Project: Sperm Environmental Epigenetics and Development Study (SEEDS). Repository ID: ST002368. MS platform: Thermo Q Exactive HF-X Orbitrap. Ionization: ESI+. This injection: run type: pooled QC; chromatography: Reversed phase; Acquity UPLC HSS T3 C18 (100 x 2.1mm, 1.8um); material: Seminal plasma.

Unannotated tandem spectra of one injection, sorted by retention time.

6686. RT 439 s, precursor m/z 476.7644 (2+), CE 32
strong (>30%): 84.0445 86.0965 110.0714 251.1502 708.3432
medium (5-30%): 101.0710 132.1021 223.1553 281.6407 354.6744

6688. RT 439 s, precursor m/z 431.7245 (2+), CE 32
strong (>30%): 70.0652 120.0651 120.0813 386.1781 596.3142
medium (5-30%): 267.1328 272.1346 284.6658 422.7169 568.3187

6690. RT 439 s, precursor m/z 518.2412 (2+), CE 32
strong (>30%): 84.0445 110.0718 120.0810 129.1019 157.0617 175.0713 188.0710 203.0667 603.3174 833.4198

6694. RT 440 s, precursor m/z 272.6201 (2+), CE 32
strong (>30%): 85.0285 156.0770 213.1124
medium (5-30%): 110.0717 111.0806 129.0910 254.6092 258.9012 263.6169 371.1555

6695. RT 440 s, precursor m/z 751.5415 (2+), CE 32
strong (>30%): 110.0715
medium (5-30%): 120.0809 129.1024 136.0756 245.0765 407.2078 694.3627 744.3937 800.4393 908.4630

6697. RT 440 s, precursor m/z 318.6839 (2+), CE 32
strong (>30%): 110.0713 156.0767
medium (5-30%): 136.0761 202.8742 218.8674 220.8841 249.0984 267.1103 301.1267 322.9510

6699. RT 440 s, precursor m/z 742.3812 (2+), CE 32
strong (>30%): 110.0714 120.0808 129.1023 136.0756 742.3737
medium (5-30%): 195.0847 245.0774 738.6058 743.8914 922.4615

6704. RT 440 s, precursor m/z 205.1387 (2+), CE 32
strong (>30%): 145.9668 177.9568 190.9962 191.9721
medium (5-30%): 127.9558 149.0250 159.9463 163.9783 172.9869 187.0018

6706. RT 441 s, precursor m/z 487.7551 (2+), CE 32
strong (>30%): 110.0715 156.0772 442.2706 487.7567
medium (5-30%): 86.0966 201.1240 223.1552 572.9979 573.3254 724.3635

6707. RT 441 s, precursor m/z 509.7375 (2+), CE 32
strong (>30%): 110.0713 491.2841 494.7326 509.7380
medium (5-30%): 111.0747 156.0771 445.2821 463.3011 495.2299 966.4794

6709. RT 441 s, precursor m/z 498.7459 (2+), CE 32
strong (>30%): 480.3174 498.7460
medium (5-30%): 72.0806 84.0442 84.0807 86.0965 110.0714 129.1021 442.2050 462.3086

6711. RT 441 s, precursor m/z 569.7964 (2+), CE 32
strong (>30%): 84.0445 86.0965 101.0709 110.0715 136.0755 259.0921 367.2088 480.2924 560.2935 792.4360

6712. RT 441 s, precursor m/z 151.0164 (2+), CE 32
strong (>30%): 72.9372 88.9685 104.9634
medium (5-30%): 56.9425 74.9529 86.9532 90.9477 102.9479 118.9430 118.9790

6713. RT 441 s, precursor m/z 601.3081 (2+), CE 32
strong (>30%): 84.0808 86.0965 110.0716 120.0809 129.1021 136.0760 223.1085 601.3171
medium (5-30%): 84.0444 101.0713

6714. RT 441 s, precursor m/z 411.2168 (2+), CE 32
strong (>30%): 84.0445 86.0964 101.0711 110.0715 223.1543 251.1504
medium (5-30%): 129.0663 281.6393 299.1634 708.3353

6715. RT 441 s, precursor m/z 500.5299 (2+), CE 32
strong (>30%): 84.0810 86.0965 110.0716 120.0810 129.1022 201.1236
medium (5-30%): 70.0653 591.3314 591.6665 591.9998

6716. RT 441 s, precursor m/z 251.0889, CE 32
strong (>30%): 188.9698 193.0836 206.9798 218.9793 236.9920 251.0884
medium (5-30%): 174.9547 192.9678 204.9635 220.9970

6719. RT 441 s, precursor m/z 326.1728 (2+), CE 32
strong (>30%): 110.0716 136.0769 156.0769 319.1407
medium (5-30%): 63.8082 81.0701 98.9852 213.1272 301.1319 308.1611

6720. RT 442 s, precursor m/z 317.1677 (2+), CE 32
strong (>30%): 110.0720 136.0758 156.0770
medium (5-30%): 81.0702 166.0085 273.0421 299.1191 301.1277 319.1404 408.4517

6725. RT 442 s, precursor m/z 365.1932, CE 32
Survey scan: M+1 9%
strong (>30%): 365.1896
medium (5-30%): 303.1946 347.1816
weak (<5%): 84.0801 110.0711 196.0739 236.1611 302.7990 320.2198

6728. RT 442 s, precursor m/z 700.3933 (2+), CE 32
strong (>30%): 101.0710 129.1024 147.0764 185.1649 213.1597 226.1183 243.1431 275.1715 389.2148 488.2901

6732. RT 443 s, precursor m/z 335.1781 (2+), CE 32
strong (>30%): 75.2305 110.0718 136.0750 156.0774 261.0616 317.0927 319.1419 393.2008 427.4521 546.2686

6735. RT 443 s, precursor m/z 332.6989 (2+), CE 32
strong (>30%): 72.0810 81.0697 110.0716 201.1275 213.0997 237.1344 297.1843 312.1676 314.6868 315.1933

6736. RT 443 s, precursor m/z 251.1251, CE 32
strong (>30%): 188.9687 206.9808 218.9799 236.9917 251.1289
medium (5-30%): 98.9834 193.0844 202.9837 204.9642 220.9958

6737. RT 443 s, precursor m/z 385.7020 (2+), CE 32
strong (>30%): 74.0597 84.0435 110.0706 156.0769 358.6876 367.6895 368.1999
medium (5-30%): 376.6969 420.1832

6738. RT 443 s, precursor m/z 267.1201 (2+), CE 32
strong (>30%): 267.1206
medium (5-30%): 56.6284 67.0775 209.0810 249.1008 270.7516 376.6943

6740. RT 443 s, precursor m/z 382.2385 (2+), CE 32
strong (>30%): 110.0712 202.8728 218.8647 220.8826 322.9441 332.7039 373.2339 375.4237
medium (5-30%): 104.9775 108.6922

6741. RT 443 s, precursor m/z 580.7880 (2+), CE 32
strong (>30%): 86.0965 120.0809
medium (5-30%): 84.0445 110.0715 129.1024 136.0758 233.1651 580.7952 630.3279 686.8740

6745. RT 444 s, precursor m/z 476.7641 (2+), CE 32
strong (>30%): 84.0447 86.0964 110.0717 458.2318
medium (5-30%): 84.0807 101.0710 251.1508 354.6744 396.2768 708.3402

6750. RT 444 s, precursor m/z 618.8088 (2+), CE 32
strong (>30%): 86.0964 129.1023 217.0822 245.0769 358.1613 667.3060
medium (5-30%): 244.1335 471.2422 504.2410 766.3716

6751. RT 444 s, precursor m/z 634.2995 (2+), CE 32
strong (>30%): 110.0714 212.1401 612.3052 612.8044
medium (5-30%): 120.0809 129.1019 136.0757 240.1353 885.4036 984.4738

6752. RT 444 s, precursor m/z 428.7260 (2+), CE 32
strong (>30%): 84.0446 103.0392 130.0499 136.0762
medium (5-30%): 89.0595 102.0549 110.0714 396.2737 493.2910 511.2897

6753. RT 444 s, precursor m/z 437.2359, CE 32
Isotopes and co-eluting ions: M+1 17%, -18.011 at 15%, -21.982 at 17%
strong (>30%): 437.2358
weak (<5%): 110.0711

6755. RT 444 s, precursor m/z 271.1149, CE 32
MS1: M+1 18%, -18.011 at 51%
strong (>30%): 123.0408 197.0788 200.9183 256.9088
medium (5-30%): 84.9599 125.0217 137.0578 228.9168 231.1705 257.9064

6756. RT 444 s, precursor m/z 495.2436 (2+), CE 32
strong (>30%): 70.0652 398.7058 614.2651
medium (5-30%): 86.0964 87.0553 110.0712 120.0805 166.0860 399.2039 615.2684

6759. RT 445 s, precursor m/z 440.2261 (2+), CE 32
strong (>30%): 70.0652 84.0445 86.0969 88.0393 110.0717 133.0609 413.6936 431.2253
medium (5-30%): 70.0290 84.0804

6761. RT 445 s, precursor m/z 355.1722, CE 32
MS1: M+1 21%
strong (>30%): 72.9327 110.0707 117.0549 148.1133 302.8077 340.1949

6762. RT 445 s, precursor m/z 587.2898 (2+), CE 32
strong (>30%): 84.0447 86.0964 110.0717 120.0813 129.1022
medium (5-30%): 84.0807 101.0713 136.0763 156.0776 201.1240

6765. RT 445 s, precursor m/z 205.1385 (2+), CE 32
strong (>30%): 145.9663 177.9566 190.9964 191.9722
medium (5-30%): 127.9561 149.0243 159.9462 163.9767 172.9856 187.0011

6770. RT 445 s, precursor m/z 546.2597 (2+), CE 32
strong (>30%): 120.0813 399.1988 615.2489 825.3860
medium (5-30%): 249.1240 267.1338 399.7006 501.2062 797.3927 826.3799

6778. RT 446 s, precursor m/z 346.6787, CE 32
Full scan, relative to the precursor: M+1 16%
strong (>30%): 57.0460 84.0451 110.0712 156.0766 178.0624 213.1025 279.1088 329.1781

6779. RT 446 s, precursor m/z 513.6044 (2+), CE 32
strong (>30%): 72.0809 86.0965 110.0715 381.1698
medium (5-30%): 84.0444 84.0808 112.1128 129.1029 129.1389 495.2982

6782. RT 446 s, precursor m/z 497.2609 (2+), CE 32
strong (>30%): 479.3118
medium (5-30%): 84.0808 140.0707 435.3205 461.3005 462.2858
weak (<5%): 112.1123 147.1138 155.1178 181.0971

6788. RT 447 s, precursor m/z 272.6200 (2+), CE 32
strong (>30%): 202.9105 258.9009
medium (5-30%): 85.0286 202.8737 213.1126 216.8871 218.8696 220.8844 230.9075 257.9062

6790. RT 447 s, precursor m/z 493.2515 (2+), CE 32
strong (>30%): 72.0809 113.0710 212.1395 240.1342 532.2733 647.3002 746.3697
medium (5-30%): 114.0552 195.1133 239.1501

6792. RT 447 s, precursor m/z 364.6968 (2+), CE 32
strong (>30%): 110.0717 136.0758 195.0882 347.1865
medium (5-30%): 167.0931 295.1751 323.6878 346.6882 376.1663 653.3517

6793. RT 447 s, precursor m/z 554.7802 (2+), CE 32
strong (>30%): 84.0447 84.0810 86.0966 110.0715 120.0808 129.1023 217.0819 244.1291 245.0771 358.1621

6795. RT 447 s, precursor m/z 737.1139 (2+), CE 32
strong (>30%): 110.0715 129.1024
medium (5-30%): 120.0810 136.0757 367.2096 694.8539 744.3904 800.9271 903.7912 904.1057

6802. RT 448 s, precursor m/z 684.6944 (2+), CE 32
strong (>30%): 110.0712 129.1006 136.0747 1345.4000 1346.3918 1347.3573
medium (5-30%): 120.0788 130.0486 201.1220 667.3306

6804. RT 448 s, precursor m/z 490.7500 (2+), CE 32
strong (>30%): 84.0446 84.0809 86.0964 88.0393 110.0719 129.1025 156.0772 201.1251 446.2990
medium (5-30%): 70.0653

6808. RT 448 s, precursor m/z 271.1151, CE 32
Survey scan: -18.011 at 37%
strong (>30%): 84.9599 197.0778 200.9167 256.9085
medium (5-30%): 103.1206 125.9586 182.9102

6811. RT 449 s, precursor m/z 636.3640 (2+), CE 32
strong (>30%): 101.0710 110.0714 129.1024 185.1649 213.1593 261.1559 360.2251 521.2835 636.3558 931.5113

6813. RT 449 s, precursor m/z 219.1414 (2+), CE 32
strong (>30%): 187.0013 205.0120
medium (5-30%): 132.0776 153.0842 173.0497 175.0025 190.9955 201.0471 201.1297 210.1368

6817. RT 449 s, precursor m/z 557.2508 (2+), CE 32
strong (>30%): 557.2505
medium (5-30%): 86.0967 110.0716 120.0814 442.7160 443.2188 538.3534 548.7388
weak (<5%): 506.7208 549.2368

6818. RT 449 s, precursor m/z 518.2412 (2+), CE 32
strong (>30%): 105.0661 188.0706 203.0662 205.0970 509.2357 518.2411 603.3234 732.3680 733.3698 833.4131

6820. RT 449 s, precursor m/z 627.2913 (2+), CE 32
strong (>30%): 110.0716 120.0806 129.1023 211.1801 605.3073 608.3568 609.3797
medium (5-30%): 101.0711 112.1119 757.0464

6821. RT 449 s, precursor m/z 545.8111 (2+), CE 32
strong (>30%): 120.0813 267.1339 399.1989 825.3864
medium (5-30%): 249.1235 390.6853 413.1964 472.7336 537.2571 615.2501

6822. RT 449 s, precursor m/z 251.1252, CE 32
strong (>30%): 188.9695 193.0835 206.9804 218.9811 236.9926
medium (5-30%): 98.9849 174.9540 192.9643 204.9656 220.9952

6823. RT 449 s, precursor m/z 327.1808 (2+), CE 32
strong (>30%): 281.1756 304.1786 327.1856
medium (5-30%): 98.9845 110.0712 119.0496 123.0439 165.0547 304.6806 334.2368

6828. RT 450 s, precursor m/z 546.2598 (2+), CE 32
strong (>30%): 120.0813 267.1342 399.1994 825.3854
medium (5-30%): 87.0556 249.1240 399.6997 413.1963 615.2493 826.3840

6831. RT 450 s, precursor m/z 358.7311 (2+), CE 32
strong (>30%): 86.0964 187.1441 215.1390
medium (5-30%): 74.0601 129.1023 130.0865 147.1128 243.1332 260.1970 502.3233

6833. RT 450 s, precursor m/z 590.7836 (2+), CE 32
strong (>30%): 110.0713 156.0768 212.1395 240.1342 568.7886 569.2891 897.4427
medium (5-30%): 86.0965 113.0711 798.3762

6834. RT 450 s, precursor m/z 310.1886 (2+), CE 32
strong (>30%): 86.0964 110.0712 156.0769 269.1600 292.1776 315.1974
medium (5-30%): 251.1510 297.1862 470.2639 488.2723

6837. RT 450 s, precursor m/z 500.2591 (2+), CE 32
strong (>30%): 72.0809 113.0710 212.1393 240.1342 532.2728 661.3152 760.3831
medium (5-30%): 195.1128 201.1235 761.3893

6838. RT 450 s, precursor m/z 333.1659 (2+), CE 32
strong (>30%): 86.0965 110.0715 156.0771 201.1236 437.2141
medium (5-30%): 88.0392 141.1035 183.1136 280.6462 438.2179

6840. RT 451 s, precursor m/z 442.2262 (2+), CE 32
strong (>30%): 424.2147 442.2271
medium (5-30%): 72.0805 110.0708 136.0753 396.2204
weak (<5%): 86.0956 262.1783 280.9035 360.2307

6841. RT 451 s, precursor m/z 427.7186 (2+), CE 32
strong (>30%): 84.0447 110.0719 136.0768 221.1028 302.8083 392.1932 401.1943 409.7105 410.2064 418.7131

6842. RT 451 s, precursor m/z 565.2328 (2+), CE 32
strong (>30%): 86.0962 110.0714 411.1685 547.3217 556.2237
medium (5-30%): 84.0443 129.1028 136.0768 156.0778 556.7274

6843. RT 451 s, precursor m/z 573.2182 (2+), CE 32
strong (>30%): 84.0444 84.0812 86.0964 110.0714 120.0803 129.1024 136.0761
medium (5-30%): 102.0551 106.0511 185.1652

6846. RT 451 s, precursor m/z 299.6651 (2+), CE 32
strong (>30%): 141.0910 160.0552 211.1330 281.0503 283.0436 285.0221 302.0613
medium (5-30%): 110.0709 169.0615 282.0498

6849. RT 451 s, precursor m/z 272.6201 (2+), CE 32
strong (>30%): 145.1010 202.9118 230.9069 237.1645 255.1725 258.8995
medium (5-30%): 131.0858 218.8693 220.8832 257.9053

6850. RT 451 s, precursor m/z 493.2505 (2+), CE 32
strong (>30%): 86.0960 110.0716 129.1023 201.1240 488.9979
medium (5-30%): 70.0653 72.0806 84.0442 84.0805 489.2466

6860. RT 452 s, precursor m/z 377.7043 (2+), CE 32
strong (>30%): 86.0967 202.5950 206.1164 347.1819 355.6977
medium (5-30%): 72.9261 80.2969 119.0809

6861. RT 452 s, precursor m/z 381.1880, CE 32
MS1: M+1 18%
strong (>30%): 381.1911
weak (<5%): 110.0718 319.1168 345.1179 363.1306

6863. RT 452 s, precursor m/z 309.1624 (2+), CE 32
strong (>30%): 111.0804 255.1741 273.1845 291.1953
medium (5-30%): 95.0858 131.0858 145.1013 161.0952 227.1804 233.1523

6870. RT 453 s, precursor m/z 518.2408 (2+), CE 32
strong (>30%): 72.0807 84.0444 84.0808 86.0965 110.0712 120.0811 129.1024 136.0758
medium (5-30%): 101.0711 603.3235

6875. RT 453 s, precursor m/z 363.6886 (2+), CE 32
strong (>30%): 110.0714 136.0759 167.0924 178.0614 195.0873 336.6728 376.1620
medium (5-30%): 182.0812 297.1851 345.6783

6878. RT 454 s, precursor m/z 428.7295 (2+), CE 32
strong (>30%): 72.0808 212.1397 403.2299 518.2614 617.3341
medium (5-30%): 113.0704 152.0709 240.1335 274.1877 398.6968

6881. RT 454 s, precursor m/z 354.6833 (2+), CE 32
strong (>30%): 110.0714 136.0756 156.0767 178.0595 195.0876 227.1384 336.6744 376.1617
medium (5-30%): 167.0935 345.6800

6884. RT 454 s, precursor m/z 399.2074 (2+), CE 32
strong (>30%): 84.0812 86.0966 110.0714 221.1036 249.0998 297.1865 337.1095 381.2010 390.1996 430.1739

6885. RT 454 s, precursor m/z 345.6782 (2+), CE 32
strong (>30%): 110.0714 136.0753 167.0923 195.0876 376.1604
medium (5-30%): 95.0855 122.0721 165.0539 178.0603 336.6762

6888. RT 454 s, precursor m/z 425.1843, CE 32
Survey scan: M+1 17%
strong (>30%): 407.1753 425.1892
medium (5-30%): 84.0444 345.1315 363.1450
weak (<5%): 95.9586 153.1977 204.8803

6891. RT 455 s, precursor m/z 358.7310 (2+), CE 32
strong (>30%): 86.0965 110.0711 187.1440
medium (5-30%): 63.2528 139.0539 215.1381 324.0296 362.1808 396.1826

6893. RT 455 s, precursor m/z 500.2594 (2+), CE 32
strong (>30%): 70.0653 84.0809 110.0716 120.0810 129.1023 231.1138 482.3324 494.2529 494.5919 500.2629

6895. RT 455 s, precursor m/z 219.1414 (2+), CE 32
strong (>30%): 132.0789 147.0844 153.0842 187.0019 201.1307 205.0123 210.1360
medium (5-30%): 159.0848 201.0468 219.1386

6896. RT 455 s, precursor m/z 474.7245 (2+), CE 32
strong (>30%): 144.0655 188.0710 189.0875 205.0966 217.0821 603.3248 732.3696
medium (5-30%): 102.0554 126.0550 199.0706

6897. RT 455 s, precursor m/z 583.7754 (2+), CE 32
strong (>30%): 110.0714 156.0769 212.1391 561.7803 562.2833 883.4279
medium (5-30%): 113.0710 240.1338 669.3293 784.3589

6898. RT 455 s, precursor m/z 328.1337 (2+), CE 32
strong (>30%): 86.0965 328.1340
medium (5-30%): 84.0445 319.6224 383.0811 411.0817 542.1834
weak (<5%): 282.0406 319.1313 524.1663

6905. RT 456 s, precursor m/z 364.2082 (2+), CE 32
strong (>30%): 86.0966 110.0711 116.0710 133.0609 136.0767 195.0881 376.1599 484.3256
medium (5-30%): 70.0279 239.1496

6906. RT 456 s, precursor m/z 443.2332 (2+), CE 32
strong (>30%): 86.0965 110.0713 136.0752
medium (5-30%): 72.0805 84.0809 88.0391 112.1119 420.2286 425.3096 704.3856

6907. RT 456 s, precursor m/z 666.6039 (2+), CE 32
strong (>30%): 129.1024 136.0757 389.2104 520.2518 649.2961
medium (5-30%): 110.0711 226.1204 278.1143 406.2093 779.7295

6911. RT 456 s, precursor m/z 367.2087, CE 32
strong (>30%): 367.2124
medium (5-30%): 90.9771 110.0712 349.1994

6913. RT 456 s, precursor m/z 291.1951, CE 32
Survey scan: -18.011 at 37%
strong (>30%): 218.8672 220.8821 291.1940
medium (5-30%): 90.9474 133.1026 208.8812 219.8704 248.9497 273.1823

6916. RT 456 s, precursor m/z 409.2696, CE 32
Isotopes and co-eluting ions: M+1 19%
strong (>30%): 364.2477 409.2740
medium (5-30%): 84.0807 262.1805 263.1645
weak (<5%): 148.0756 244.1712 280.1903 346.2384 391.2039

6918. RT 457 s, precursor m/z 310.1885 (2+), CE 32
strong (>30%): 255.1777 278.1805 287.1870 287.6891 310.1908
medium (5-30%): 110.0716 255.6767 264.1852 278.6782 301.1840

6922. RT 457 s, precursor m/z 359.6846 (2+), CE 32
strong (>30%): 86.0965 132.1021
medium (5-30%): 74.0601 84.0444 119.0816 230.1135 345.1390 474.1833
weak (<5%): 195.0772 245.0754

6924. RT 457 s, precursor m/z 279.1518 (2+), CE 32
strong (>30%): 149.0236 270.1481
medium (5-30%): 60.0445 84.9597 167.0840 190.8714 232.9253 236.8746 261.1504 302.7765

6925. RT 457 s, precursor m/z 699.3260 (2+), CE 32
strong (>30%): 110.0714 213.0964 677.3301 677.8315
medium (5-30%): 129.1025 136.0758 159.0928 201.1236 639.8098 1141.5538

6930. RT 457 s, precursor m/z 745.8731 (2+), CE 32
strong (>30%): 110.0715
medium (5-30%): 120.0809 129.1022 136.0757 201.1236 367.2091 395.2003 833.1528 918.7787 919.1137

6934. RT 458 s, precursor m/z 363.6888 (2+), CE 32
strong (>30%): 86.0964
medium (5-30%): 110.0716 132.1022 136.0767 167.0932 178.0611 195.0871 299.0962 353.0192 376.1584
